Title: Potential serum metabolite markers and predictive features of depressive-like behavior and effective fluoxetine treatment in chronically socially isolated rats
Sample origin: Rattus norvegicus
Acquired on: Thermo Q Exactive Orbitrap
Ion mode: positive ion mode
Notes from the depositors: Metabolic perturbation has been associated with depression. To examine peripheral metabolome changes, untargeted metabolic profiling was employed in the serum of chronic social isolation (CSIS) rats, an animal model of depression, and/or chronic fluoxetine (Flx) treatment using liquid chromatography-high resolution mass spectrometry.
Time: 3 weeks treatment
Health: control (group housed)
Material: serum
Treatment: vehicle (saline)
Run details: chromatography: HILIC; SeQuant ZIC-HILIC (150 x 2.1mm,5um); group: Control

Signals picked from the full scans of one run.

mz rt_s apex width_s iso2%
83.0602 839 9.5e7 26 -
280.0912 839 2.7e7 20 1
537.1937 839 1.2e7 17 3
238.0988 839 1.0e7 924 -
515.2116 839 6.5e6 13 -
104.1068 839 3.9e6 26 -
184.0729 839 2.4e6 17 -
118.0860 846 2.4e6 131 -
84.0635 862 3.5e6 30 -
100.0755 862 3.2e6 95 -
182.9848 866 2.8e6 13 7
81.0447 872 5.9e6 33 -
245.1853 872 2.6e6 13 -
83.0602 882 6.1e7 33 -
151.0350 882 4.8e6 69 14
81.0447 885 5.4e6 16 -
104.1068 885 2.0e6 23 -
203.1499 895 1.4e7 13 -
132.1017 895 2.1e6 122 -
188.1390 921 2.6e7 13 -
189.1343 925 2.0e6 13 -
83.0602 938 5.5e7 26 -
174.1235 948 4.4e6 13 -
170.0921 954 1.2e7 16 -
189.1343 954 3.3e6 23 -
124.0867 954 2.8e6 20 -
156.0765 967 1.8e8 16 -
83.0602 967 7.7e7 52 -
110.0711 967 4.1e7 16 -
165.0876 967 3.1e7 16 -
118.0789 967 1.0e7 16 -
178.0582 967 4.3e6 16 -
161.1281 984 6.3e6 13 -
175.1433 987 6.7e6 13 -
175.1186 990 2.9e8 13 -
185.1267 990 1.7e7 13 -
349.2294 990 5.3e6 13 4
130.0972 990 4.6e6 13 -
158.0921 990 4.3e6 13 -
176.1159 990 4.2e6 13 -
116.0703 990 4.0e6 20 -
197.1004 990 2.5e6 20 -
170.0921 997 3.3e7 13 -
191.1385 997 3.0e6 13 -
123.0852 997 2.0e6 287 -
74.0963 997 1.8e6 118 -
83.0602 1000 7.4e7 30 -
104.1068 1003 1.8e6 17 -
84.0805 1010 9.7e6 10 -
147.1125 1013 2.8e8 13 -
130.0860 1013 1.4e8 13 -
148.1157 1013 1.8e7 10 -
155.1265 1013 1.0e7 10 -
129.1019 1013 5.1e6 13 -
137.1031 1013 4.4e6 16 -
83.0602 1017 6.4e7 40 -
246.1805 1023 6.2e6 17 -
118.0860 1023 2.0e6 69 -
241.1287 1030 1.8e6 16 -
70.0650 1033 2.4e6 10 -
104.1068 1033 1.7e6 106 -
189.1593 1036 8.2e7 13 -
133.0968 1036 4.7e7 13 -
116.0703 1036 2.4e7 13 -
81.0446 1036 5.0e6 46 -
115.0863 1036 4.8e6 13 -
84.0635 1036 3.2e6 46 -
240.0958 1036 3.2e6 934 -
100.0755 1040 3.6e6 23 -
83.0602 1046 6.5e7 40 -
81.0447 1066 4.4e6 40 -
118.0860 1066 1.8e6 93 -
100.0755 1070 3.8e6 40 -
83.0602 1089 4.5e7 27 -
309.1648 1089 4.1e6 17 2
146.1649 1089 2.0e6 80 -
100.0755 1106 3.6e6 30 -
83.0602 1119 5.2e7 40 -
146.1649 1119 1.9e6 79 -
100.0755 1129 3.7e6 20 -
83.0602 1142 4.9e7 10 -
104.1068 1142 2.0e6 33 -
74.0963 1149 1.9e6 63 -
112.0867 1182 6.1e7 17 -
95.0602 1182 6.3e6 17 -
100.0755 1182 4.2e6 26 -
113.0900 1182 3.4e6 17 -
83.0602 1185 5.4e7 13 -
81.0447 1189 4.3e6 66 -
123.0852 1189 2.3e6 221 -
103.1228 1192 2.2e6 17 -
86.0962 1192 1.8e6 17 -
83.0602 1205 5.0e7 30 -
167.0125 1205 1.0e7 26 -
181.0281 1205 2.6e6 40 1
208.0389 1205 2.0e6 36 -
100.0755 1208 4.0e6 30 -
83.0602 1218 4.7e7 23 -
104.1068 1218 1.9e6 56 -
81.0447 1222 3.9e6 33 -
